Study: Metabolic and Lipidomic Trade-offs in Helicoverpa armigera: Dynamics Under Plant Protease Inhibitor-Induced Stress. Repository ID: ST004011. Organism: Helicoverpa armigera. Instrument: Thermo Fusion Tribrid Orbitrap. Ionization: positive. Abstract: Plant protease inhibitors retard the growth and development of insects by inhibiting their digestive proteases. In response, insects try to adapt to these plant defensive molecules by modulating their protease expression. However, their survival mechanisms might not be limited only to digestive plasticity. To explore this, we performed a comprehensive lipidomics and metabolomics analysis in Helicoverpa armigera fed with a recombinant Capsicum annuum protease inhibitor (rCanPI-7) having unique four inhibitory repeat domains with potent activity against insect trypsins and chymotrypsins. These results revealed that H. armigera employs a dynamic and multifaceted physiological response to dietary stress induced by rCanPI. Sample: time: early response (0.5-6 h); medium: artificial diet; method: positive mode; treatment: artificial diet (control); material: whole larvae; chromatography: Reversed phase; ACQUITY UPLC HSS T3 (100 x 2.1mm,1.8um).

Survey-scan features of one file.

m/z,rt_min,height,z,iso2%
428.3340,1.93,4.2e4,-,-
516.3028,1.96,9.9e5,1,-
409.2321,1.96,8.4e5,1,7
532.2769,1.96,1.4e5,1,-
830.5482,1.96,1.2e5,1,-
391.2538,1.96,1.2e5,-,-
812.5365,1.96,1.1e5,1,-
395.2875,1.96,8.0e4,-,-
415.3138,1.96,7.8e4,-,-
620.4327,1.96,7.1e4,1,-
468.3861,1.96,7.0e4,-,-
318.2979,1.99,7.0e5,1,-
284.2927,1.99,6.1e5,1,-
537.2997,1.99,1.2e5,1,-
416.3341,1.99,1.1e5,1,-
269.2456,1.99,8.3e4,-,-
417.2218,1.99,7.0e4,-,-
608.3156,1.99,6.1e4,-,-
395.2398,1.99,5.0e4,-,-
424.3602,1.99,4.5e4,-,-
490.3262,1.99,4.5e4,-,-
556.4384,1.99,4.2e4,-,-
722.4848,1.99,3.7e4,-,-
365.2063,2.02,6.2e5,1,9
371.2765,2.02,4.2e5,1,-
532.3445,2.02,7.4e4,-,-
360.3446,2.02,5.8e4,-,-
330.2979,2.02,5.7e4,-,-
415.2790,2.02,5.6e4,-,-
810.5213,2.02,5.5e4,-,-
512.4124,2.02,5.2e4,-,-
528.4068,2.02,5.0e4,-,-
829.5366,2.02,4.5e4,-,-
474.2561,2.02,4.1e4,-,-
452.2744,2.05,6.1e5,1,-
291.2298,2.05,4.4e5,1,-
279.1573,2.05,3.8e5,1,-
282.2772,2.05,2.5e5,1,-
317.1127,2.05,2.5e5,1,7
313.2719,2.05,2.5e5,1,-
573.3008,2.05,2.4e5,1,-
327.2506,2.05,2.0e5,1,-
341.2038,2.05,1.6e5,-,-
259.2038,2.05,1.1e5,-,-
388.3030,2.05,7.2e4,-,-
467.2982,2.05,7.2e4,-,-
640.3417,2.05,7.1e4,-,-
227.1626,2.05,6.4e4,-,-
556.2925,2.05,6.1e4,-,-
874.5679,2.05,5.5e4,1,-
643.4506,2.05,4.7e4,-,-
329.2669,2.08,3.6e5,-,-
454.2906,2.08,3.5e5,1,-
333.1804,2.08,2.7e5,1,-
595.3567,2.08,1.7e5,1,-
611.4243,2.08,1.0e5,1,-
408.2466,2.08,8.9e4,-,-
328.3550,2.08,7.8e4,-,-
288.9199,2.08,7.5e4,-,-
532.3806,2.08,6.7e4,-,-
533.3365,2.08,5.8e4,-,-
437.3456,2.08,4.5e4,-,-
477.1779,2.08,4.1e4,-,-
311.2564,2.11,9.8e5,1,-
367.2220,2.11,4.1e5,1,-
484.3810,2.11,4.1e4,-,-
406.2728,2.11,3.9e4,-,-
347.2175,2.14,9.3e5,-,-
314.3401,2.14,5.8e5,1,-
398.3246,2.14,5.8e5,-,-
428.3720,2.14,4.1e5,-,-
507.2691,2.14,4.0e5,-,-
530.3447,2.14,2.9e5,-,-
293.2458,2.14,2.8e5,1,-
544.3369,2.14,1.7e5,-,-
337.1990,2.14,1.4e5,-,-
498.2811,2.17,5.9e5,-,-
307.2259,2.17,5.5e5,-,-
354.3357,2.17,4.2e5,1,-
844.5287,2.17,2.0e5,-,-
417.2386,2.17,1.9e5,-,-
435.2491,2.20,2.9e5,-,-
429.3760,2.20,2.3e5,-,-
995.6106,2.20,2.1e5,-,-
520.3042,2.23,9.6e5,-,-
1077.6278,2.23,4.7e5,-,-
539.3138,2.23,3.5e5,-,-
1058.6451,2.23,2.9e5,2,-
1022.6162,2.23,2.1e5,-,-
372.3470,2.23,1.8e5,-,-
518.2903,2.23,1.7e5,-,-
478.2778,2.26,4.1e5,-,-
1038.1242,2.26,2.8e5,-,-
502.3183,2.26,2.8e5,-,-
259.9165,2.26,1.4e5,-,-
581.3097,2.29,6.9e5,-,-
1001.6592,2.29,1.4e5,-,-
339.2893,2.32,8.3e5,1,-
520.2978,2.32,7.8e5,1,-
977.5613,2.32,3.8e5,1,-
